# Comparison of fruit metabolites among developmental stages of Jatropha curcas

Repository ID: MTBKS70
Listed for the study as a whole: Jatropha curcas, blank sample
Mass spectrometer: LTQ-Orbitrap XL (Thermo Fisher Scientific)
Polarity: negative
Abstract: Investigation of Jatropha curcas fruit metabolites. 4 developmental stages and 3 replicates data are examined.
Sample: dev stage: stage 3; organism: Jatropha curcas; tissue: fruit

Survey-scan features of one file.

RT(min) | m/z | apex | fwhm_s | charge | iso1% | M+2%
37.88 | 277.217 | 4.8e5 | 10 | 1 | 19 | -
37.88 | 654.324 | 4.3e5 | 12 | 1 | 33 | -
37.88 | 823.370 | 3.6e5 | 12 | 1 | 44 | -
37.88 | 1304.585 | 1.5e5 | 12 | 1 | 73 | -
37.88 | 694.230 | 1.0e5 | 12 | - | - | -
37.88 | 1088.656 | 7.3e4 | 7 | 1 | 54 | -
37.91 | 696.227 | 7.6e4 | 10 | - | - | -
37.94 | 199.064 | 7.7e4 | 33 | - | - | -
38.00 | 311.222 | 1.7e5 | 16 | - | - | -
38.06 | 572.064 | 1.1e5 | 183 | - | - | -
38.09 | 660.396 | 2.5e5 | 360 | - | - | -
38.09 | 380.976 | 1.1e5 | 16 | - | - | -
38.09 | 239.128 | 7.9e4 | 11 | - | - | -
38.12 | 444.971 | 1.9e5 | 14 | - | - | -
38.12 | 199.066 | 7.4e4 | 28 | - | - | -
38.18 | 729.253 | 1.1e5 | 16 | 1 | 40 | -
38.18 | 395.110 | 1.0e5 | 142 | - | - | -
38.18 | 179.052 | 8.4e4 | 46 | - | - | -
38.21 | 401.021 | 2.9e5 | 201 | - | - | -
38.21 | 264.967 | 2.1e5 | 21 | - | - | -
38.21 | 225.064 | 1.3e5 | 11 | - | - | -
38.21 | 439.934 | 1.0e5 | 98 | - | - | -
38.24 | 152.996 | 1.1e5 | 18 | - | - | -
38.24 | 411.097 | 6.9e4 | 174 | - | - | -
38.26 | 431.219 | 1.8e5 | 18 | 1 | 32 | -
38.38 | 309.206 | 4.8e5 | 11 | 1 | 18 | -
38.41 | 112.985 | 8.7e4 | 53 | - | - | -
38.44 | 384.078 | 1.2e5 | 178 | - | - | -
38.50 | 661.399 | 7.0e4 | 61 | - | - | -
38.56 | 897.342 | 7.5e4 | 10 | - | - | -
38.59 | 1026.481 | 1.9e5 | 11 | 1 | 43 | -
38.59 | 713.349 | 1.4e5 | 11 | 1 | 31 | -
38.59 | 677.374 | 9.1e4 | 12 | 1 | 68 | -
38.71 | 576.965 | 6.9e4 | 14 | - | - | -
38.73 | 505.279 | 1.3e5 | 15 | - | - | -
38.73 | 1423.597 | 1.2e5 | 14 | 1 | 65 | -
38.76 | 661.259 | 9.3e4 | 12 | - | - | -
38.79 | 277.216 | 2.2e5 | 30 | 1 | 16 | -
38.79 | 1187.550 | 2.0e5 | 10 | 1 | 67 | -
38.79 | 593.256 | 1.5e5 | 12 | - | - | -
38.79 | 225.065 | 9.3e4 | 5 | - | - | -
38.79 | 1039.513 | 7.0e4 | 10 | - | - | -
38.79 | 179.052 | 6.7e4 | 19 | - | - | -
38.82 | 794.343 | 1.1e5 | 28 | 1 | 54 | -
38.85 | 625.297 | 1.5e5 | 30 | 1 | 34 | -
38.88 | 239.128 | 1.2e5 | 12 | - | - | -
38.94 | 311.222 | 2.0e5 | 11 | - | - | -
38.99 | 529.167 | 2.2e5 | 180 | - | - | -
39.02 | 1146.687 | 5.3e5 | 570 | - | - | -
39.02 | 225.057 | 7.5e4 | 16 | - | - | -
39.08 | 488.277 | 1.4e5 | 12 | 1 | 21 | -
39.08 | 225.065 | 1.3e5 | 16 | - | - | -
39.14 | 293.175 | 1.5e5 | 11 | - | - | -
39.23 | 518.251 | 1.1e5 | 16 | - | - | -
39.23 | 179.052 | 6.6e4 | 28 | - | - | -
39.26 | 125.024 | 3.0e5 | 1294 | - | - | -
39.26 | 311.222 | 1.7e5 | 12 | - | - | -
39.26 | 533.295 | 6.7e4 | 9 | - | - | -
39.29 | 481.255 | 7.1e4 | 23 | - | - | -
39.38 | 723.379 | 4.5e5 | 11 | 1 | 35 | 15
39.41 | 1323.648 | 6.9e4 | 51 | - | - | -
39.41 | 443.927 | 6.6e4 | 80 | - | - | -
39.47 | 1136.658 | 8.1e4 | 21 | - | - | -
39.49 | 339.199 | 1.0e5 | 41 | - | - | -
39.49 | 658.315 | 9.6e4 | 12 | 1 | 51 | -
39.52 | 199.068 | 8.3e4 | 53 | - | - | -
39.52 | 577.396 | 6.6e4 | 18 | - | - | -
39.58 | 311.222 | 1.4e5 | 12 | - | - | -
39.58 | 649.364 | 6.9e4 | 167 | - | - | -
39.64 | 179.052 | 6.9e4 | 51 | - | - | -
39.67 | 570.067 | 6.0e5 | 565 | 1 | 28 | -
39.67 | 438.930 | 5.2e5 | 544 | - | - | -
39.67 | 866.298 | 6.9e4 | 67 | - | - | -
39.73 | 659.392 | 7.0e5 | 477 | - | - | -
39.73 | 416.088 | 1.0e5 | 106 | - | - | -
39.76 | 569.073 | 2.5e5 | 182 | - | - | -
39.76 | 1147.690 | 2.4e5 | 472 | - | - | -
39.76 | 834.359 | 7.8e4 | 18 | - | - | -
39.82 | 149.045 | 2.9e5 | 163 | - | - | -
39.82 | 877.329 | 1.5e5 | 194 | - | - | -
39.85 | 199.065 | 7.3e4 | 34 | - | - | -
39.88 | 593.271 | 4.3e5 | 41 | 1 | 34 | -
39.94 | 590.052 | 9.7e4 | 16 | - | - | -
39.94 | 1451.794 | 6.6e4 | 51 | - | - | -
39.97 | 1320.650 | 1.8e5 | 180 | - | - | -
40.11 | 485.281 | 4.7e5 | 39 | 1 | 35 | 8
40.14 | 833.506 | 1.1e5 | 20 | - | - | -
40.14 | 405.267 | 9.2e4 | 29 | - | - | -
40.17 | 1082.507 | 6.5e5 | 14 | 1 | 61 | 66
40.21 | 925.533 | 4.6e5 | 14 | 1 | 49 | 16
40.21 | 976.530 | 9.2e4 | 11 | - | - | -
40.24 | 832.503 | 1.0e5 | 16 | - | - | -
40.24 | 566.344 | 9.7e4 | 37 | 1 | 39 | -
40.30 | 311.222 | 1.5e5 | 12 | - | - | -
40.30 | 1002.481 | 7.7e4 | 11 | 1 | 65 | -
40.30 | 199.070 | 7.2e4 | 18 | - | - | -
40.33 | 699.378 | 7.4e5 | 12 | 1 | 35 | 8
40.35 | 502.292 | 4.4e5 | 11 | 1 | 20 | -
40.41 | 199.069 | 7.5e4 | 21 | - | - | -
40.44 | 593.271 | 1.3e5 | 24 | 1 | 28 | -
40.47 | 825.385 | 4.7e5 | 12 | 1 | 37 | -
40.47 | 696.245 | 1.5e5 | 10 | - | - | -
40.47 | 698.242 | 6.7e4 | 14 | - | - | -
40.50 | 953.561 | 6.8e5 | 10 | 1 | 53 | 16
40.50 | 279.232 | 5.0e5 | 14 | 1 | 18 | -
40.50 | 544.264 | 7.5e4 | 14 | - | - | -
40.53 | 656.340 | 3.9e5 | 14 | 1 | 35 | -
40.53 | 1306.602 | 1.7e5 | 16 | 1 | 89 | 41
40.53 | 1090.671 | 7.6e4 | 10 | 1 | 60 | -
40.56 | 993.592 | 6.2e5 | 10 | 1 | 47 | 15
40.61 | 527.284 | 5.6e5 | 10 | 1 | 32 | -
40.64 | 865.416 | 5.8e5 | 16 | 1 | 42 | -
40.64 | 736.276 | 4.7e5 | 17 | 1 | 32 | 56
40.64 | 552.284 | 3.3e5 | 16 | 1 | 25 | 35
40.64 | 1079.629 | 2.5e5 | 12 | 1 | 69 | 25
40.64 | 742.376 | 1.7e5 | 14 | 1 | 45 | -
40.64 | 579.303 | 1.1e5 | 14 | - | - | -
40.64 | 444.921 | 8.7e4 | 46 | - | - | -
40.64 | 630.301 | 7.4e4 | 14 | - | - | -
40.70 | 445.235 | 1.1e5 | 42 | - | - | -
40.70 | 502.275 | 9.9e4 | 16 | - | - | -
40.73 | 1076.625 | 1.9e5 | 11 | 1 | 49 | -
40.79 | 733.274 | 3.5e5 | 11 | 1 | 41 | 51
40.79 | 513.305 | 1.6e5 | 12 | 1 | 36 | -
40.79 | 576.300 | 1.2e5 | 9 | - | - | -
40.82 | 862.414 | 6.8e5 | 12 | 1 | 43 | 10
40.82 | 549.281 | 3.9e5 | 12 | 1 | 31 | 30
40.82 | 277.216 | 2.0e5 | 12 | - | - | -
40.82 | 179.053 | 8.3e4 | 60 | - | - | -
40.85 | 997.584 | 1.1e5 | 11 | 1 | 47 | -
40.99 | 494.968 | 1.0e5 | 17 | - | - | -
40.99 | 199.072 | 7.2e4 | 24 | - | - | -
41.02 | 430.972 | 8.0e4 | 14 | - | - | -
41.05 | 339.199 | 8.1e4 | 29 | - | - | -
41.11 | 663.334 | 1.6e5 | 26 | - | - | -
41.11 | 551.260 | 7.0e4 | 31 | - | - | -
41.14 | 311.222 | 2.4e5 | 12 | 1 | 18 | -
41.14 | 1313.597 | 1.6e5 | 33 | 1 | 62 | 29
41.14 | 256.236 | 6.6e4 | 24 | - | - | -
41.17 | 967.550 | 2.5e5 | 24 | 1 | 53 | 15
41.17 | 833.383 | 6.7e4 | 26 | - | - | -
41.22 | 255.232 | 3.8e5 | 31 | - | - | -
41.22 | 152.996 | 1.0e5 | 24 | - | - | -
41.25 | 699.379 | 2.7e5 | 12 | 1 | 37 | -
41.28 | 832.380 | 1.6e5 | 31 | - | - | -
41.28 | 1004.545 | 1.3e5 | 14 | 1 | 47 | -
41.28 | 381.231 | 9.6e4 | 38 | - | - | -
41.31 | 960.556 | 1.1e5 | 14 | 1 | 52 | -
41.31 | 825.386 | 8.8e4 | 15 | 1 | 47 | -
41.39 | 277.217 | 7.9e4 | 10 | - | - | -
41.42 | 862.414 | 2.0e5 | 12 | 1 | 49 | -
41.42 | 549.282 | 1.6e5 | 12 | 1 | 28 | -
41.42 | 593.271 | 1.3e5 | 16 | 1 | 37 | -
41.42 | 997.584 | 1.1e5 | 10 | 1 | 62 | -
41.42 | 733.274 | 9.2e4 | 12 | - | - | -
41.42 | 513.306 | 8.3e4 | 9 | - | - | -
41.45 | 725.394 | 1.0e5 | 16 | - | - | -
41.45 | 735.271 | 6.7e4 | 10 | - | - | -
41.48 | 173.045 | 1.0e5 | 33 | - | - | -
41.51 | 483.283 | 8.8e4 | 24 | - | - | -
41.51 | 179.058 | 8.2e4 | 16 | - | - | -
41.54 | 199.070 | 7.3e4 | 24 | - | - | -
41.54 | 865.416 | 6.8e4 | 16 | - | - | -
41.57 | 163.957 | 1.4e5 | 272 | - | - | -
41.57 | 291.196 | 1.4e5 | 9 | - | - | -
41.60 | 562.313 | 7.3e5 | 18 | 1 | 29 | 6
41.63 | 311.222 | 3.7e5 | 12 | 1 | 27 | -
41.69 | 590.052 | 7.6e4 | 43 | - | - | -
41.75 | 642.320 | 1.1e5 | 12 | - | - | -
41.75 | 513.180 | 7.0e4 | 9 | - | - | -
41.77 | 339.217 | 1.5e5 | 9 | - | - | -
41.77 | 275.201 | 1.5e5 | 11 | - | - | -
41.80 | 431.243 | 1.5e5 | 12 | - | - | -
41.89 | 409.235 | 6.8e5 | 46 | 1 | 20 | -
41.89 | 391.287 | 7.4e4 | 27 | - | - | -
41.98 | 1099.678 | 7.3e4 | 25 | - | - | -
42.01 | 119.035 | 7.0e5 | 83 | - | - | -
42.07 | 490.292 | 1.5e5 | 18 | 1 | 25 | -
42.07 | 199.074 | 7.3e4 | 12 | - | - | -
42.10 | 1319.647 | 2.4e5 | 565 | - | - | -
42.10 | 1322.647 | 1.3e5 | 192 | 1 | 58 | -
42.19 | 309.206 | 7.0e5 | 11 | 1 | 16 | -
42.19 | 291.196 | 3.1e5 | 9 | 1 | 14 | -
42.19 | 658.314 | 8.8e4 | 7 | - | - | -
42.22 | 519.271 | 2.0e5 | 37 | - | - | -
42.22 | 833.356 | 1.4e5 | 50 | - | - | -
42.37 | 339.199 | 7.2e4 | 28 | - | - | -
42.39 | 291.232 | 8.1e4 | 9 | - | - | -
42.39 | 659.237 | 7.7e4 | 10 | - | - | -
42.42 | 788.377 | 1.6e5 | 14 | 1 | 48 | -
42.42 | 475.245 | 9.6e4 | 9 | - | - | -
42.45 | 319.227 | 6.6e4 | 12 | - | - | -
42.48 | 1425.612 | 1.1e5 | 17 | 1 | 71 | 38
42.48 | 663.274 | 7.1e4 | 14 | - | - | -
42.51 | 1191.583 | 1.1e5 | 16 | 1 | 70 | -
42.60 | 304.112 | 3.6e5 | 871 | - | - | -
42.77 | 474.261 | 1.6e5 | 20 | 1 | 29 | -
42.89 | 738.506 | 9.1e4 | 30 | - | - | -
43.01 | 659.237 | 1.3e5 | 9 | - | - | -
43.04 | 788.377 | 2.6e5 | 11 | 1 | 47 | -
